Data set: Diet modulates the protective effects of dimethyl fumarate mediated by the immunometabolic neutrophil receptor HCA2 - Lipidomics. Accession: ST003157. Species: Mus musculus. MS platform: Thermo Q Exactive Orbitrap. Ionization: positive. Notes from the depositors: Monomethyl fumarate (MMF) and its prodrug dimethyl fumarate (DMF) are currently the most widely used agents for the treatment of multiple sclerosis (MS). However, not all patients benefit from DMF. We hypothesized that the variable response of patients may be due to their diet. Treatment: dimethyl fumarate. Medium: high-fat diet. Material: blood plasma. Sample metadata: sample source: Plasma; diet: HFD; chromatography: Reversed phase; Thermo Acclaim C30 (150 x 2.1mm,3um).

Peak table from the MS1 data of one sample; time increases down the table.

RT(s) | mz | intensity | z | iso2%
1369 | 677.684 | 3.2e5 | 1 | -
1371 | 1123.043 | 3.2e6 | 1 | 34
1371 | 1127.998 | 1.2e6 | 1 | 32
1371 | 1018.980 | 8.8e5 | 1 | 28
1371 | 1023.935 | 3.0e5 | 1 | 27
1373 | 898.791 | 2.1e6 | 1 | -
1373 | 874.790 | 1.8e6 | 1 | -
1373 | 872.775 | 1.7e6 | 1 | -
1373 | 900.805 | 1.5e6 | 1 | -
1373 | 1044.996 | 8.4e5 | 1 | 31
1373 | 903.746 | 7.2e5 | 1 | -
1373 | 992.963 | 6.6e5 | 1 | 23
1373 | 877.731 | 6.3e5 | 1 | -
1373 | 924.803 | 4.6e5 | 1 | -
1373 | 880.750 | 3.4e5 | - | -
1373 | 923.794 | 3.4e5 | - | -
1373 | 1049.951 | 3.0e5 | 1 | -
1373 | 829.802 | 2.9e5 | - | -
1373 | 906.765 | 2.8e5 | - | -
1373 | 927.747 | 2.8e5 | 1 | -
1373 | 902.736 | 2.7e5 | - | -
1373 | 846.759 | 2.4e5 | - | -
1373 | 997.919 | 2.1e5 | 1 | -
1374 | 962.953 | 2.1e5 | 1 | 22
1376 | 1111.044 | 1.0e6 | 1 | 33
1376 | 1399.322 | 4.1e5 | 1 | 57
1376 | 1059.012 | 2.8e5 | 1 | 34
1378 | 1085.028 | 6.5e5 | 1 | 38
1378 | 1115.999 | 3.9e5 | 1 | 34
1378 | 1089.984 | 2.6e5 | 1 | 35
1378 | 1032.996 | 1.9e5 | 1 | 27
1378 | 941.893 | 1.9e5 | 1 | -
1379 | 1149.056 | 2.7e5 | 1 | -
1381 | 1137.059 | 2.4e5 | 1 | -
1385 | 1073.027 | 7.3e5 | 1 | 30
1385 | 976.969 | 5.2e5 | 1 | 24
1385 | 981.924 | 4.5e5 | 1 | 25
1385 | 1077.983 | 3.0e5 | 1 | 24
1387 | 1125.058 | 2.8e6 | 1 | 33
1387 | 1130.013 | 1.2e6 | 1 | 31
1388 | 1099.043 | 2.0e6 | 1 | 32
1388 | 1103.998 | 8.3e5 | 1 | 29
1388 | 955.907 | 4.4e5 | 1 | 22
1388 | 950.953 | 4.0e5 | 1 | 27
1388 | 677.685 | 3.5e5 | 1 | 14
1388 | 1002.985 | 2.0e5 | 1 | 35
1390 | 1151.073 | 7.4e5 | 1 | 36
1390 | 1047.010 | 4.7e5 | 1 | 28
1390 | 1156.029 | 2.7e5 | 1 | 37
1393 | 1020.995 | 4.6e5 | 1 | 25
1395 | 1087.042 | 2.6e5 | 1 | 31
1397 | 1113.058 | 3.5e5 | 1 | 39
1397 | 1139.074 | 2.7e5 | 1 | 38
1405 | 1101.058 | 7.0e5 | 1 | 31
1405 | 1106.013 | 3.4e5 | 1 | 28
1407 | 1127.074 | 8.4e5 | 1 | 34
1407 | 1153.089 | 6.5e5 | 1 | 35
1407 | 1158.044 | 2.8e5 | 1 | 34
1408 | 1132.029 | 3.8e5 | 1 | 34
1408 | 1075.042 | 2.6e5 | 1 | 28
1425 | 896.770 | 4.5e5 | - | -
1425 | 924.799 | 2.0e5 | - | -
1426 | 1129.089 | 2.5e5 | 1 | 32
1430 | 1155.105 | 2.1e5 | 1 | 36
1522 | 1501.420 | 4.4e5 | 1 | 66
1523 | 1506.374 | 2.3e5 | 1 | 72
1554 | 1529.452 | 3.1e5 | 1 | 67
1556 | 1569.483 | 2.3e5 | 1 | 77
1643 | 898.789 | 3.1e5 | 1 | -
1643 | 874.787 | 2.9e5 | 1 | -
1643 | 872.772 | 2.5e5 | 1 | -
1643 | 900.804 | 2.4e5 | 1 | -
1643 | 903.744 | 2.0e5 | 1 | -
1643 | 879.742 | 2.0e5 | 1 | -
1674 | 786.602 | 2.6e5 | 1 | -
1684 | 898.788 | 3.2e5 | 1 | -
1684 | 874.787 | 2.6e5 | 1 | -
1684 | 872.771 | 2.4e5 | 1 | -
1684 | 900.803 | 2.3e5 | 1 | -
1684 | 879.742 | 2.0e5 | - | -
1734 | 874.786 | 2.9e5 | 1 | -
1734 | 898.788 | 2.5e5 | 1 | -
1734 | 872.771 | 2.3e5 | 1 | -
1734 | 900.802 | 2.2e5 | 1 | -
1769 | 695.574 | 3.4e5 | 1 | 13
1769 | 900.803 | 2.4e5 | 1 | -
1769 | 874.786 | 2.3e5 | 1 | -
1769 | 898.787 | 2.0e5 | 1 | -
1821 | 695.574 | 3.5e5 | 1 | -
1821 | 874.786 | 2.5e5 | 1 | -
1821 | 898.787 | 2.4e5 | 1 | -
1821 | 900.802 | 2.3e5 | 1 | -
1885 | 695.574 | 2.1e5 | 1 | -
2091 | 525.525 | 2.0e5 | - | -
2150 | 549.543 | 2.3e5 | - | -
2155 | 464.464 | 5.7e5 | 1 | -
2155 | 492.496 | 5.5e5 | - | -
2155 | 524.522 | 4.5e5 | - | -
2155 | 520.527 | 2.8e5 | - | -
2157 | 521.512 | 2.7e5 | - | -
2168 | 580.585 | 3.6e5 | 1 | -
2182 | 552.553 | 5.2e5 | 1 | -
2182 | 608.616 | 3.0e5 | - | -
2182 | 493.499 | 2.0e5 | - | -
2183 | 664.679 | 1.9e5 | 1 | -
2189 | 636.647 | 2.5e5 | - | -
2203 | 920.840 | 1.0e6 | 1 | -
2203 | 988.827 | 9.9e5 | 1 | -
2203 | 852.852 | 9.5e5 | 1 | -
2203 | 634.875 | 8.3e5 | 1 | -
2203 | 256.299 | 8.3e5 | 1 | -
2203 | 566.887 | 8.2e5 | 1 | -
2203 | 716.878 | 8.2e5 | 1 | -
2203 | 702.862 | 7.5e5 | 1 | -
2203 | 784.865 | 7.5e5 | 1 | -
2203 | 838.836 | 7.4e5 | 1 | -
2203 | 770.849 | 7.1e5 | 1 | -
2203 | 1056.815 | 7.1e5 | 1 | -
2203 | 430.913 | 6.9e5 | 1 | -
2203 | 580.903 | 6.8e5 | - | -
2203 | 648.890 | 6.8e5 | 1 | -
2203 | 498.900 | 6.5e5 | 1 | -
2203 | 974.811 | 6.4e5 | 1 | -
2203 | 1124.802 | 6.3e5 | 1 | -
2203 | 906.824 | 6.1e5 | 1 | -
2203 | 1042.799 | 6.0e5 | 1 | -
2203 | 512.916 | 5.6e5 | - | -
2203 | 444.928 | 5.4e5 | 1 | -
2203 | 1192.789 | 5.3e5 | 1 | -
2203 | 1002.844 | 4.6e5 | 1 | -
2203 | 1110.786 | 4.5e5 | - | -
2203 | 1070.831 | 4.5e5 | - | -
2203 | 1138.819 | 4.1e5 | 1 | -
2203 | 934.856 | 4.0e5 | - | -
2203 | 866.869 | 4.0e5 | 1 | -
2203 | 1260.777 | 3.9e5 | 1 | -
2203 | 1178.773 | 3.6e5 | - | -
2203 | 798.881 | 3.4e5 | - | -
2203 | 1206.807 | 3.3e5 | 1 | -
2203 | 730.893 | 2.9e5 | - | -
2203 | 1328.763 | 2.7e5 | - | -
2203 | 594.919 | 2.7e5 | - | -
2203 | 947.824 | 2.6e5 | 1 | -
2203 | 954.834 | 2.5e5 | - | -
2203 | 1396.752 | 2.4e5 | - | -
2203 | 1274.794 | 2.2e5 | - | -
2203 | 662.906 | 2.2e5 | - | -
2203 | 1246.759 | 2.1e5 | - | -
2203 | 458.944 | 2.1e5 | - | -
2203 | 1464.739 | 2.1e5 | - | -
2203 | 526.931 | 1.9e5 | - | -
2206 | 523.899 | 2.0e5 | - | -
2208 | 331.045 | 3.2e5 | - | -
2208 | 411.094 | 2.1e5 | - | -
